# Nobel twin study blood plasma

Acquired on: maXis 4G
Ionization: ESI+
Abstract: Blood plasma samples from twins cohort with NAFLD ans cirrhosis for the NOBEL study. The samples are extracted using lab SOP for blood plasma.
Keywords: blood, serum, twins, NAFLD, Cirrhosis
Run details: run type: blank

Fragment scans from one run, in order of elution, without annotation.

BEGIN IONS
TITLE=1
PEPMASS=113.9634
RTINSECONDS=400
90.948 322
113.965 999
END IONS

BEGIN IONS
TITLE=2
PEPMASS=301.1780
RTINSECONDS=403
81.067 60
124.119 70
143.093 184
177.038 155
184.104 83
190.130 133
203.102 68
204.143 82
207.086 63
217.821 73
224.897 107
243.151 65
259.778 82
283.322 87
287.185 60
288.090 71
293.678 61
301.175 999
END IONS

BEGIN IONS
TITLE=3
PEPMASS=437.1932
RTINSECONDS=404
179.144 148
214.229 115
239.075 112
300.098 95
323.165 102
330.254 118
331.837 164
361.678 95
363.218 135
373.046 115
377.091 131
379.181 181
385.080 105
388.901 125
392.091 95
397.155 118
416.109 118
437.194 999
END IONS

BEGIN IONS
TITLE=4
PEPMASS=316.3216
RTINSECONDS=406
95.091 39
98.987 25
102.091 25
106.088 53
115.036 27
153.023 22
183.800 23
191.104 26
201.093 25
225.038 37
254.296 33
274.894 23
282.785 29
284.950 23
294.946 25
298.308 115
314.218 27
316.323 999
END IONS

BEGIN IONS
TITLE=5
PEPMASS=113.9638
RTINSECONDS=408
90.945 219
113.962 999
END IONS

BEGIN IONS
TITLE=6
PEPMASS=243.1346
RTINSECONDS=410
82.025 156
82.945 107
113.018 201
123.110 67
128.941 116
130.999 134
154.966 196
159.969 85
160.059 161
165.090 156
179.000 147
183.121 156
186.921 170
197.116 116
200.962 49
204.997 147
215.014 116
243.136 999
END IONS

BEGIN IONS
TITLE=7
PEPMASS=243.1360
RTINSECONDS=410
90.947 108
98.985 104
111.043 100
125.104 162
139.005 120
144.997 147
151.151 143
160.963 123
174.941 154
189.123 204
196.030 181
217.969 112
225.158 108
227.194 96
237.865 127
239.042 85
240.966 185
243.137 999
END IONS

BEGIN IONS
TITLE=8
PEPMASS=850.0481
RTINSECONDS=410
86.097 107
112.089 111
155.980 128
181.131 125
188.895 111
207.172 114
210.145 99
228.912 208
240.973 104
260.124 111
299.935 182
560.131 121
583.989 116
751.850 125
805.173 99
807.995 999
809.008 376
850.058 241
END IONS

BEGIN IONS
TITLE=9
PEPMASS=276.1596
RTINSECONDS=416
85.029 78
99.980 86
117.998 83
146.098 83
149.019 83
160.989 91
165.071 101
202.120 154
210.932 96
221.102 73
237.031 93
246.117 83
249.028 70
252.932 73
260.126 355
271.907 86
274.276 300
276.161 999
END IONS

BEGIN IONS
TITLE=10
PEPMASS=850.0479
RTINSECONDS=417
108.082 75
129.100 90
159.094 90
174.880 86
184.077 90
213.083 79
234.098 77
245.932 81
335.945 79
352.217 94
391.991 86
563.964 86
579.205 150
727.462 88
764.205 100
808.004 999
808.992 119
850.051 130
END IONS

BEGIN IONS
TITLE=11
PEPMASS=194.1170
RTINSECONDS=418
110.070 133
125.962 114
135.044 232
136.089 125
138.035 129
149.059 140
151.111 136
151.935 96
159.000 129
163.037 136
164.129 177
170.992 107
178.125 136
194.120 999
END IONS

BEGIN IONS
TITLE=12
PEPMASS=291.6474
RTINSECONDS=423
104.105 171
112.992 241
116.999 155
118.924 232
135.923 302
136.929 167
177.168 192
184.073 999
185.073 245
190.963 269
198.975 196
199.167 200
217.075 310
230.997 179
240.097 294
241.109 265
245.977 155
254.111 171
END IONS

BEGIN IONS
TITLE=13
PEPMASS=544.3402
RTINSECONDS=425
91.880 42
104.105 343
143.102 47
146.984 44
184.075 513
209.084 41
276.712 44
339.975 68
457.195 44
483.248 45
498.486 178
498.690 50
498.995 132
507.495 221
516.514 54
526.491 47
542.320 172
544.343 999
END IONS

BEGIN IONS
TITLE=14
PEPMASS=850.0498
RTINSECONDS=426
104.107 117
152.989 112
167.940 98
186.082 96
227.926 130
264.863 98
299.938 141
339.940 125
439.996 117
505.145 104
523.943 120
538.100 114
683.696 128
750.545 133
789.992 117
807.996 999
808.995 170
850.052 282
END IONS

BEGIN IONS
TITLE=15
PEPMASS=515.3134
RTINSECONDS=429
86.095 212
104.107 219
137.095 58
146.982 819
162.947 110
180.955 83
181.153 66
184.073 336
240.102 133
313.275 999
314.278 96
335.254 69
423.235 62
456.014 61
457.034 58
459.247 552
460.255 121
515.318 357
END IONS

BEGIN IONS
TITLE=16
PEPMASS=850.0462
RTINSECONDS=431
98.017 108
105.111 120
158.958 106
192.884 106
227.925 137
242.155 123
245.935 174
397.122 171
463.102 120
484.537 128
563.952 148
627.005 168
674.885 126
692.196 146
768.103 117
794.661 108
808.001 999
850.052 257
END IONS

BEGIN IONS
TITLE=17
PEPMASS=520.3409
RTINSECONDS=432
99.064 86
104.106 175
146.980 81
173.075 98
184.074 999
227.055 91
264.135 84
277.870 86
297.219 117
308.669 81
313.233 101
355.181 81
415.935 117
459.200 122
498.496 132
507.506 450
518.317 309
520.344 652
END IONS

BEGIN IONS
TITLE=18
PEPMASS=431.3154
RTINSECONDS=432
131.006 140
158.102 119
163.095 183
173.080 128
199.065 128
213.160 155
246.055 125
255.171 137
263.936 143
298.232 122
310.271 210
313.277 107
339.222 113
376.755 119
386.197 116
395.302 235
397.255 146
431.321 999
END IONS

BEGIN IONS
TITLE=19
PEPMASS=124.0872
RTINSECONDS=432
113.964 76
124.086 999
END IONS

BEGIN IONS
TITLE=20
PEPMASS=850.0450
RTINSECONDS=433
165.942 81
185.945 77
232.915 75
238.954 73
319.931 103
340.143 71
414.851 90
437.200 98
441.975 85
481.305 92
496.890 70
531.138 73
673.062 75
675.992 94
752.393 87
808.004 999
808.994 169
850.035 143
END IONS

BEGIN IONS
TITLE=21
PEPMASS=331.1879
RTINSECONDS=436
125.060 61
135.155 45
165.095 39
166.161 45
178.887 36
183.181 72
202.101 43
239.113 32
245.195 73
246.988 42
271.163 112
272.269 57
290.935 36
295.189 51
312.669 55
316.928 50
329.182 66
331.190 999
END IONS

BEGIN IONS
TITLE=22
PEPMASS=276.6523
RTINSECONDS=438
118.922 627
140.852 279
170.918 534
184.069 743
186.928 651
199.077 743
210.958 511
214.936 999
219.102 604
228.975 767
240.039 999
274.008 953
END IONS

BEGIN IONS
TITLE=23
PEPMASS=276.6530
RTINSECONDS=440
81.071 694
91.052 458
109.099 666
112.990 999
117.034 416
117.999 555
135.082 569
135.924 500
137.132 458
139.029 375
173.129 333
211.989 444
228.975 569
230.996 375
237.934 472
237.992 416
254.989 500
275.107 319
END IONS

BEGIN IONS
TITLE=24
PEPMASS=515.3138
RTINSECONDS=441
86.097 195
104.108 999
105.111 151
146.977 162
176.994 83
184.072 170
189.021 76
267.152 98
313.271 156
332.022 83
376.158 71
380.301 68
415.223 183
459.250 987
460.252 304
461.258 82
473.569 71
515.314 416
END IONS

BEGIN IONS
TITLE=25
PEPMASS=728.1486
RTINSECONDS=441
104.107 80
184.074 999
185.074 73
203.009 86
229.970 78
257.984 91
280.907 76
313.201 88
337.230 78
537.437 91
542.389 80
551.248 80
562.314 76
573.276 82
586.515 78
601.629 91
725.557 80
728.147 192
END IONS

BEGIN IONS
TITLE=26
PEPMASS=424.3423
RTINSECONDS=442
83.030 62
85.028 185
98.105 62
103.036 60
123.081 51
123.118 81
163.012 73
164.871 54
202.108 69
259.109 72
289.008 69
312.973 60
339.029 78
339.226 63
343.193 79
354.190 54
367.199 136
424.344 999
END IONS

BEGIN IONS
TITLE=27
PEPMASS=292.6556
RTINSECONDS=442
96.995 541
118.921 749
121.101 687
125.001 583
132.027 728
175.147 583
184.075 583
196.867 520
206.989 728
221.129 958
226.183 520
228.900 479
231.153 562
240.029 562
246.992 728
249.094 770
263.125 999
277.185 999
END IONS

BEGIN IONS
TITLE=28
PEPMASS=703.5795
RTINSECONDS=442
104.106 135
125.002 66
142.092 53
143.094 82
184.073 999
185.077 98
221.145 72
303.028 53
314.902 66
319.223 84
334.949 68
396.800 63
420.270 53
462.093 64
518.318 66
531.057 53
647.719 109
703.578 159
END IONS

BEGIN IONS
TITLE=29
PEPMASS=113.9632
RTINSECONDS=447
90.949 111
101.939 87
113.963 999
END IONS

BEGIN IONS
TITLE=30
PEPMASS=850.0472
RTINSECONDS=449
84.081 83
110.072 104
245.937 196
271.932 81
304.787 90
322.788 77
381.240 92
489.203 100
626.107 83
675.984 200
683.342 85
728.968 85
789.032 79
807.928 125
807.994 999
809.002 254
809.999 79
850.046 279
END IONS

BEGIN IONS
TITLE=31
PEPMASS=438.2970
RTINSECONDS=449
102.090 100
155.013 236
158.895 144
259.122 95
266.287 945
267.292 180
272.063 108
284.296 128
309.167 110
323.082 103
338.289 216
358.947 146
359.195 110
364.265 141
391.777 100
420.288 265
421.279 151
438.300 999
END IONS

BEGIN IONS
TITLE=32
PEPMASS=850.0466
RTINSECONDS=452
104.106 369
146.982 62
210.919 103
213.871 62
285.923 67
436.744 75
485.265 194
504.296 70
505.350 64
519.161 67
544.346 135
572.805 72
596.282 72
660.189 76
787.547 73
799.113 67
808.003 999
850.040 115
END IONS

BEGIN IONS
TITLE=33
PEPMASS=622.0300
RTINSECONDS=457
89.058 44
204.977 53
244.920 38
246.922 73
247.926 46
250.913 45
269.934 41
289.952 53
290.924 36
331.946 46
333.956 35
365.131 48
391.969 48
393.968 37
516.618 37
540.015 42
541.013 48
622.030 999
END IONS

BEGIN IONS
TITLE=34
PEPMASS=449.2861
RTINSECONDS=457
156.078 59
172.835 52
172.993 71
215.090 61
227.135 77
239.112 62
242.246 57
246.797 52
263.128 50
275.063 61
339.014 59
341.919 50
388.959 55
390.819 77
401.352 126
429.225 62
444.237 52
449.286 999
END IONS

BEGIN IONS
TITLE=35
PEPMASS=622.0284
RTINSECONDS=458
163.007 33
225.928 38
226.916 31
227.926 72
228.911 41
245.937 48
247.930 65
267.947 54
292.924 36
331.959 66
336.951 49
352.954 33
377.175 30
539.996 31
558.013 45
567.044 35
609.901 41
622.029 999
END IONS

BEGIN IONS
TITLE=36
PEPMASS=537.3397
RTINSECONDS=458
95.047 59
188.929 78
197.033 72
211.085 67
282.812 84
316.877 63
325.197 61
365.139 68
457.179 107
459.172 65
463.245 72
477.667 76
479.330 84
489.168 72
501.209 78
517.290 63
534.361 65
537.340 999
END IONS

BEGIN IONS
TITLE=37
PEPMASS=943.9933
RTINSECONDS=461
99.073 165
192.957 144
261.969 151
299.055 140
413.146 133
431.530 180
462.239 147
471.093 133
528.143 155
531.219 165
676.878 133
687.252 165
738.834 133
790.495 133
828.556 180
901.965 126
914.917 129
943.994 999
END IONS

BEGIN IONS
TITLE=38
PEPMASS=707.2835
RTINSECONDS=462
86.096 55
124.999 83
165.020 60
184.071 999
185.074 138
235.150 55
280.782 53
288.994 76
365.054 89
365.136 837
366.141 180
462.817 56
540.215 57
579.982 79
662.028 53
703.578 87
704.576 143
705.593 86
END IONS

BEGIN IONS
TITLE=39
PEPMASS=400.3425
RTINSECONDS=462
85.028 181
101.074 41
186.069 40
196.861 31
199.078 40
201.054 43
209.146 42
210.137 35
271.156 31
299.165 81
322.171 41
339.225 89
341.271 66
350.008 35
357.248 59
383.326 37
384.272 34
400.344 999
END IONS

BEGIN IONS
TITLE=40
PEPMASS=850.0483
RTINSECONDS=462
141.073 92
149.893 99
153.023 94
159.092 118
217.037 125
246.921 111
248.920 120
297.928 125
431.945 161
435.021 116
453.790 102
480.331 99
523.005 109
751.942 94
787.525 109
808.006 999
808.986 177
850.037 241
END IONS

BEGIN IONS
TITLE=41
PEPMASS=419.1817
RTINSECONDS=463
136.936 54
162.916 51
178.057 85
217.062 59
263.239 62
264.271 93
306.699 51
321.055 59
321.140 59
347.126 54
357.152 61
361.233 69
367.187 118
371.169 72
386.245 69
399.778 61
417.138 59
419.180 999
END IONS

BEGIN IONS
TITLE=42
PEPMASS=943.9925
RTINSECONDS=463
86.077 156
181.023 148
181.083 197
286.850 156
295.885 148
392.129 152
458.996 148
509.305 148
550.554 148
594.437 148
620.305 152
682.663 152
725.575 169
807.488 160
828.565 210
903.404 210
940.449 169
944.003 999
END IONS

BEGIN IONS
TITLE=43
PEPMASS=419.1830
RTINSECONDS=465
163.148 156
210.856 116
244.901 90
257.122 112
273.168 109
314.953 80
329.227 109
335.192 101
361.241 127
363.191 80
367.203 105
374.074 134
380.948 101
383.058 90
383.208 112
400.285 159
401.231 119
419.185 999
END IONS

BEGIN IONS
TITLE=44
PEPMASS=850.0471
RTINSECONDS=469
120.080 66
139.124 66
161.034 60
175.988 75
184.072 266
295.199 62
319.932 106
320.916 109
392.835 60
415.254 71
439.964 80
471.941 77
550.315 62
623.558 71
673.801 67
807.935 77
808.002 999
809.009 109
END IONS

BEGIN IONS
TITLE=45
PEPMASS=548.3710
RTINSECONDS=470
93.017 132
104.105 477
124.999 441
131.002 119
182.129 94
184.075 776
214.886 116
322.209 144
406.741 102
449.115 121
478.297 110
483.108 110
496.243 97
507.503 171
526.497 168
530.347 108
537.000 201
548.377 999
END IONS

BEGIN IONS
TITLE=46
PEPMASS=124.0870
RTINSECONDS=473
82.065 70
107.948 68
124.085 999
END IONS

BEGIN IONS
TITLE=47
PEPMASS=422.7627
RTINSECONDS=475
80.950 208
85.030 999
111.085 213
143.017 213
144.100 232
162.114 262
278.096 331
280.909 208
284.053 311
311.223 366
339.221 529
358.230 297
361.205 223
367.951 223
368.200 232
393.781 218
408.775 311
422.766 331
END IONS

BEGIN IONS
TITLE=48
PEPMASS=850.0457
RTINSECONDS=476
129.103 70
177.119 76
201.134 80
218.866 74
227.927 111
228.907 76
276.984 76
318.923 80
504.929 76
545.184 76
566.214 72
672.273 81
724.827 83
727.569 76
771.046 105
808.012 999
808.998 260
850.055 184
END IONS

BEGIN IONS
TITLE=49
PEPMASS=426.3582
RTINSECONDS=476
85.027 108
97.105 27
123.118 27
143.095 24
145.022 22
154.944 22
193.140 23
241.137 23
250.806 27
283.264 28
285.103 24
317.749 24
343.195 34
353.165 23
409.154 26
416.802 28
424.789 23
426.359 999
END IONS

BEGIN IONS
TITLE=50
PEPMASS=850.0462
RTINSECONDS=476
87.097 74
194.003 86
212.136 72
269.941 96
274.896 70
299.971 70
319.934 103
320.911 77
411.941 80
480.766 77
504.345 68
543.961 87
583.963 120
695.984 82
786.592 72
808.003 999
809.001 140
850.053 181
END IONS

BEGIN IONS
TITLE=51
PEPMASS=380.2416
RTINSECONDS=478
82.945 65
134.991 63
163.105 67
190.989 85
195.088 71
202.112 58
216.934 58
222.892 63
222.979 63
257.142 60
303.916 83
339.234 71
340.085 81
359.238 75
360.944 88
368.006 83
372.673 125
380.239 999
END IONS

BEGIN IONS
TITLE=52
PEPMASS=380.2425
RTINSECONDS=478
119.027 74
184.073 85
184.133 93
194.839 74
200.898 62
216.130 108
218.938 87
238.986 62
240.126 138
268.117 159
285.116 81
311.186 134
323.033 60
345.227 98
347.098 83
366.760 74
376.195 64
380.241 999
END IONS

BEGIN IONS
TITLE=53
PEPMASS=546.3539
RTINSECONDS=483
81.071 98
86.096 100
115.960 116
120.989 78
146.983 295
200.885 74
202.174 71
215.062 71
303.118 66
303.291 79
341.305 393
367.194 116
447.706 73
487.282 402
526.569 76
528.004 79
543.345 186
546.356 999
END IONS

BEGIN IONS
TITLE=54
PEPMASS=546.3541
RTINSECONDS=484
83.084 73
86.100 98
115.966 85
146.982 285
149.065 73
152.892 87
341.304 90
431.880 73
487.275 203
488.279 102
500.485 75
506.372 72
526.505 113
526.985 130
536.514 77
536.939 72
544.342 151
546.356 999
END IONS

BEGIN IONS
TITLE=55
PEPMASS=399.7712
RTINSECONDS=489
89.057 706
110.973 740
156.059 672
215.997 637
219.132 861
285.337 999
294.995 723
307.142 844
315.196 655
332.218 758
336.148 620
339.211 861
357.231 964
359.026 706
377.288 706
379.746 620
389.068 689
394.213 689
END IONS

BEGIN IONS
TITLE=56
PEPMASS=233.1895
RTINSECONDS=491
119.994 85
132.930 54
134.890 77
173.096 35
176.156 100
177.094 65
192.941 69
193.009 63
204.128 65
211.011 42
217.159 123
228.064 56
229.939 79
233.190 999
END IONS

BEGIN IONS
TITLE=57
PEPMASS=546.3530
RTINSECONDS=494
86.097 35
104.106 446
146.982 124
162.945 22
180.957 41
184.073 79
203.050 24
240.094 25
341.305 175
342.307 41
487.281 712
488.286 240
489.287 44
506.358 22
543.346 179
543.847 81
544.349 49
546.355 999
END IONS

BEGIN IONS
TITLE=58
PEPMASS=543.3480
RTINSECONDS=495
86.098 242
104.108 993
105.108 327
294.081 266
341.300 478
380.265 266
383.098 279
404.485 297
478.339 345
487.273 999
488.287 599
489.268 248
498.495 333
507.504 708
516.516 357
523.506 333
541.276 260
543.352 339
END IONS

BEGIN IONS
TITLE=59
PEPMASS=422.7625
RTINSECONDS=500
141.021 206
151.012 216
170.020 169
170.095 216
177.163 216
197.091 188
204.010 178
241.065 192
273.273 272
338.875 183
339.226 319
340.217 174
343.197 661
361.210 253
367.197 999
378.041 188
379.946 206
417.227 174
END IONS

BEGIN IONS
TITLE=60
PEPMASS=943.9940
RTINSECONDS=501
80.948 294
86.099 420
104.105 175
194.927 204
197.076 179
224.873 155
234.077 151
236.239 155
284.934 155
483.222 155
517.180 228
539.659 171
624.499 163
646.487 167
667.024 159
831.507 179
940.444 236
943.982 999
END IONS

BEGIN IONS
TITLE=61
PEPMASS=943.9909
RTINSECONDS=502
84.076 92
164.991 134
175.082 98
217.086 98
239.052 131
367.196 145
466.692 126
541.062 123
646.469 100
684.194 117
768.561 106
828.544 181
865.338 134
880.491 114
931.340 123
940.455 103
942.475 117
943.992 999
END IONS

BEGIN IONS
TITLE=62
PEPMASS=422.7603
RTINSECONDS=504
86.098 256
179.040 157
181.048 130
229.082 153
244.092 208
247.250 224
339.220 220
343.191 236
345.212 150
346.210 145
357.219 169
361.208 208
362.202 185
367.193 999
368.193 271
380.703 161
421.179 228
422.754 326
END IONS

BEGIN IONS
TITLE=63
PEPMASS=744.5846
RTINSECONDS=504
166.057 35
183.793 39
184.074 999
252.130 32
253.140 35
277.919 34
322.220 37
330.143 45
332.167 37
333.963 31
345.008 38
356.258 31
436.725 38
742.568 32
744.583 197
END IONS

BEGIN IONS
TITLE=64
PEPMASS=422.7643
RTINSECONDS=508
80.950 404
141.100 449
193.091 382
221.086 382
267.725 539
300.271 449
307.185 651
326.767 460
339.210 505
341.958 382
343.188 842
357.235 427
360.218 393
363.215 393
367.194 999
368.206 471
371.271 382
385.199 752
END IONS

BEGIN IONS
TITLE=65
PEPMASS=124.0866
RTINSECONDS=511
89.988 73
124.086 999
END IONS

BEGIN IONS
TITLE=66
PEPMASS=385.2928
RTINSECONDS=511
80.947 58
110.097 63
155.073 41
169.190 63
186.082 54
216.753 48
240.084 63
256.091 61
297.071 43
303.165 61
306.986 43
324.186 56
328.946 41
329.294 53
343.975 41
383.020 43
383.343 41
385.293 999
END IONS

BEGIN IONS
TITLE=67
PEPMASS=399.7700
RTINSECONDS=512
97.105 144
109.101 202
181.022 108
184.079 117
209.186 97
237.974 100
283.953 126
313.134 100
321.211 135
329.194 103
331.214 100
337.202 152
339.221 999
357.212 97
358.230 129
359.001 105
375.865 138
380.251 158
END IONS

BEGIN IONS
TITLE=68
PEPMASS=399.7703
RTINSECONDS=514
104.105 177
150.993 131
176.153 143
180.955 131
183.100 139
184.038 139
195.105 158
253.179 150
283.263 127
322.206 131
331.228 297
339.216 999
343.211 139
351.232 131
357.233 270
378.764 177
397.182 131
399.770 162
END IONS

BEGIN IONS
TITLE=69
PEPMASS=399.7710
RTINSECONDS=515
118.960 235
125.001 367
135.123 235
147.040 235
155.001 253
184.087 307
262.253 247
321.212 578
331.217 529
337.207 247
339.218 981
340.225 343
341.210 271
343.233 247
356.209 271
357.232 999
358.233 427
399.776 403
END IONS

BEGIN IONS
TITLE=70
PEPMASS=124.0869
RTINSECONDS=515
84.962 241
124.087 999
END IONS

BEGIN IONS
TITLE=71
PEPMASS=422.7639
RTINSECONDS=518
97.971 184
107.051 175
156.993 192
163.018 167
166.061 184
180.953 245
181.020 167
216.983 175
277.183 167
324.964 147
343.198 420
344.179 159
353.922 163
361.205 665
367.193 999
368.225 249
408.775 347
418.014 155
END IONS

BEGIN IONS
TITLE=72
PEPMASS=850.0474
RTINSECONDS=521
135.003 75
141.073 77
183.966 75
184.072 102
245.936 157
248.914 87
293.985 79
337.242 81
452.948 79
468.810 90
499.232 108
581.675 87
760.624 106
793.594 75
807.997 999
808.966 81
809.016 92
850.050 179
END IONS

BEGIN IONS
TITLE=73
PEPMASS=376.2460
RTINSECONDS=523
119.085 48
128.983 61
153.063 35
164.928 55
205.098 71
226.868 66
241.823 48
248.010 52
264.120 149
290.327 43
308.824 37
312.220 98
313.209 34
329.195 64
332.298 35
357.209 60
368.347 64
376.247 999
END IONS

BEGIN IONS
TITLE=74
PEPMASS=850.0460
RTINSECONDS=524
164.032 71
175.988 80
184.076 126
248.916 144
265.245 76
359.940 100
378.835 71
380.843 71
425.319 67
479.346 85
504.346 97
543.971 69
694.762 81
696.702 81
792.508 71
808.007 999
809.003 180
850.034 180
END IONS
